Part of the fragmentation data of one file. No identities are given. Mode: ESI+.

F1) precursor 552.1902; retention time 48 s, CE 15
229.1178	1
297.9344	1
389.9822	1
406.1323	1
552.1898	100

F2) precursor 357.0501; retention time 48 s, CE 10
114.0660	100
357.0501	82

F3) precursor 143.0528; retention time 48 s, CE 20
83.0215	100
84.0806	5
97.0757	5

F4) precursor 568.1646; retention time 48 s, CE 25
78.0483	2
88.9005	2
93.9254	2
138.0553	1
177.1022	2
200.8776	2
229.1176	5
242.0149	3
251.1008	4
277.0873	2
284.0436	2
314.9556	2
351.1593	2
376.0280	3
384.3828	2
388.1198	3
398.3732	2
413.2014	2
422.1023	3
501.0755	2
537.2634	1
568.1623	100

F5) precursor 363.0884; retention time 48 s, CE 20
114.0664	5
133.0610	2
187.0578	49
199.0215	4
243.0412	25
244.0931	4
363.0891	100

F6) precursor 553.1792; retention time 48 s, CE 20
114.0663	42
204.0867	6
277.0931	100

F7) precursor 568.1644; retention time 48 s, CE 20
62.9910	2
129.9243	2
178.9435	1
229.1179	7
230.1215	2
242.0137	5
278.2841	2
284.0431	2
289.3157	2
334.0244	2
434.0107	2
568.1624	100

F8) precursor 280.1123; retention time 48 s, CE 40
116.0776	4
117.0853	100

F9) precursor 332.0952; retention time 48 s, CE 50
70.0649	5
84.0440	6
136.9309	22
143.0312	5
154.9414	65
172.9520	100
190.9626	13
234.9078	10
252.9185	7

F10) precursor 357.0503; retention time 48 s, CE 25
113.0584	4
114.0662	100

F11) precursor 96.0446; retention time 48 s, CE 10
68.0497	2
81.0450	1
96.0447	100

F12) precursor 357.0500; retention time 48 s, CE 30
113.0582	6
114.0660	100

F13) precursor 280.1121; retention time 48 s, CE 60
75.0634	5
98.0351	5
116.0774	5
117.0851	100

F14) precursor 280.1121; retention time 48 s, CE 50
116.0775	5
117.0852	100

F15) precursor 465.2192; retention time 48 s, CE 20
319.1615	100
465.2195	35

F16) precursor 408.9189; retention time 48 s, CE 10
90.9764	10
158.9637	16
204.9567	4
226.9511	100
272.9440	100
273.9457	9
340.9316	22

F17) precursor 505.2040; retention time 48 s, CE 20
229.1185	100
277.0936	6

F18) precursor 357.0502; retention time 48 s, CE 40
113.0586	7
114.0664	100

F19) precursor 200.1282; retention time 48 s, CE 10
182.1178	3
200.1283	100

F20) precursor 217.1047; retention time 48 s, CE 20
74.0967	1
217.1049	100

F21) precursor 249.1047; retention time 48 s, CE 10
136.0470	100

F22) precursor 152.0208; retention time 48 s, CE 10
58.0655	7
59.0733	4
76.0757	100
77.0790	18

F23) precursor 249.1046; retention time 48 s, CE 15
136.0471	100

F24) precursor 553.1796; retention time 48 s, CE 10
114.0662	4
277.0933	100
390.1524	4

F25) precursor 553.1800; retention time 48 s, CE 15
114.0665	12
277.0935	100

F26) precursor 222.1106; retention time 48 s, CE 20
176.0379	5
176.1284	7
178.0842	100
222.1105	25

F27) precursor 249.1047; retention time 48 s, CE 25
136.0471	100

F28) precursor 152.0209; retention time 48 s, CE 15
58.0655	7
59.0733	4
76.0757	100
77.0790	17

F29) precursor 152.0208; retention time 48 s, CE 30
58.0655	6
59.0733	5
76.0757	100
77.0791	18

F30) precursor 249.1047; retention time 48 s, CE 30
136.0471	100

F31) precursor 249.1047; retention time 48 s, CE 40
136.0471	100

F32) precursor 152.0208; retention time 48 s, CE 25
58.0655	6
59.0733	5
76.0757	100
77.0790	17

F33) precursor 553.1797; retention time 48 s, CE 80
114.0664	100

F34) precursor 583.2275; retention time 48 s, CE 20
229.1184	100

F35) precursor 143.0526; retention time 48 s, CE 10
83.0215	100

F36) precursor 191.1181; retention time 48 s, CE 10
191.0477	1
191.0824	5
191.1182	100

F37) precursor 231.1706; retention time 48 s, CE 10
70.0653	3
130.0864	1
231.1706	100

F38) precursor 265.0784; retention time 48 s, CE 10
152.0208	100
196.8763	5

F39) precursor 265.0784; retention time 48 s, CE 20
152.0208	100
196.8763	5

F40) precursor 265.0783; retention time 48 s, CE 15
152.0208	100
196.8762	5

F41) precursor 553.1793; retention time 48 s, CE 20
114.0664	40
277.0934	100

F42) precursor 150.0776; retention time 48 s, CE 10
150.0778	100

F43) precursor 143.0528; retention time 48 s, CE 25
83.0215	100
84.0806	5
97.0757	5

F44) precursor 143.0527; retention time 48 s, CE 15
83.0214	100

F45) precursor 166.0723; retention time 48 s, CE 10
166.0724	100

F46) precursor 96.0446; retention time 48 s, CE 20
68.0497	2
96.0446	100

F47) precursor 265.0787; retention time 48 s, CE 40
84.9596	23
90.9765	12
98.9862	17
101.9860	5
112.8952	11
122.0706	29
136.0473	8
144.0467	6
144.9910	25
152.0209	100
163.0012	10
196.8765	16

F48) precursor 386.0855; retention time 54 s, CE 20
264.0506	100

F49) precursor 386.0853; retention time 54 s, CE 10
257.0593	5
264.0504	100

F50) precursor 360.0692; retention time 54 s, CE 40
117.0852	100

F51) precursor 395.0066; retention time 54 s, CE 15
114.0665	65
118.0266	3
152.0224	50
201.9905	3
219.9666	4
220.9699	3
281.9474	4
283.0249	3
301.0349	15
319.0459	3
333.0508	4
353.0089	3
395.0069	100

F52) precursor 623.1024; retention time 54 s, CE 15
114.0665	5
244.0793	6
379.0323	100
402.1013	31
420.1115	5

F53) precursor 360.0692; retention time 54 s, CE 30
117.0852	100

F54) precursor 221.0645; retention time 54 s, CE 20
89.9639	15
131.9857	6
132.9697	36
149.9962	100
150.9802	29
160.9646	15
175.9755	26
178.0452	6
178.9752	52
193.0020	63
221.0646	55

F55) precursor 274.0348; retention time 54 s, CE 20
128.0821	23
152.0320	81
170.0127	35
184.0041	38
188.0232	100
194.0238	4
196.1123	25
202.0147	4
206.0339	16
210.1237	6
215.1031	4
232.0003	5
232.0130	9
233.0449	4
238.1188	6
274.0360	6

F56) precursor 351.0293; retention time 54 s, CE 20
110.0602	4
120.0116	10
154.0500	14
159.0079	5
177.0184	5
185.0235	7
186.0221	100
187.0026	4
188.0377	23
203.0341	6
261.0363	5
270.1364	15
291.0137	10
307.0419	9

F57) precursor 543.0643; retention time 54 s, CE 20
96.0446	13
191.0817	7
271.0385	6
298.9962	100
317.0068	93
381.0794	4
543.0651	20

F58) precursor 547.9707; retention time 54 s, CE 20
96.0444	7
114.0664	4
118.0265	30
178.2256	7
197.9833	100
298.9960	7
300.9962	5
301.9952	8
302.9939	6
303.9955	5
317.0071	5
320.0056	9
372.9775	8
450.0458	5
468.0929	9

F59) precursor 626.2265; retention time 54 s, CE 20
51.0575	2
56.9443	3
120.8533	2
124.9714	3
128.1394	2
139.8897	3
139.9355	3
202.2294	3
249.9839	3
345.1818	3
404.3849	4
413.0951	4
449.4526	3
480.1671	8
518.5079	2
528.0193	4
537.7630	3
626.2276	100

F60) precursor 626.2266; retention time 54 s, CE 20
80.9882	1
98.1213	1
148.1407	1
178.2270	2
314.3826	1
331.2238	1
380.9984	2
382.0023	1
422.0924	1
428.8509	1
445.9733	1
450.9897	1
474.1508	1
480.1684	6
517.8798	1
535.5748	1
566.1413	2
578.5786	1
626.2269	100

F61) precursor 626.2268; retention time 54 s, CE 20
55.0022	1
60.9864	1
67.0926	2
116.8772	1
137.1486	2
145.0700	2
151.8666	1
158.9407	1
202.2368	1
213.8426	2
293.1842	2
333.7393	2
413.7512	1
480.1671	5
492.9199	2
528.2593	2
561.4639	2
608.9084	1
626.2271	100

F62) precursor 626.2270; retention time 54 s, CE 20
88.1024	2
93.9308	3
168.1700	2
178.2252	8
199.0699	3
199.0835	3
206.1541	3
276.2584	2
314.7156	3
315.7554	3
326.7977	3
329.3973	3
335.0172	3
348.0627	4
420.0596	6
428.0177	6
446.0299	7
480.1660	5
507.5401	3
564.4056	3
615.0602	3
626.2274	100

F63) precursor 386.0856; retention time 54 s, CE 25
142.0865	4
154.0324	11
210.0762	7
240.0328	8
257.0594	24
264.0506	100

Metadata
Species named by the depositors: Homo sapiens
Title: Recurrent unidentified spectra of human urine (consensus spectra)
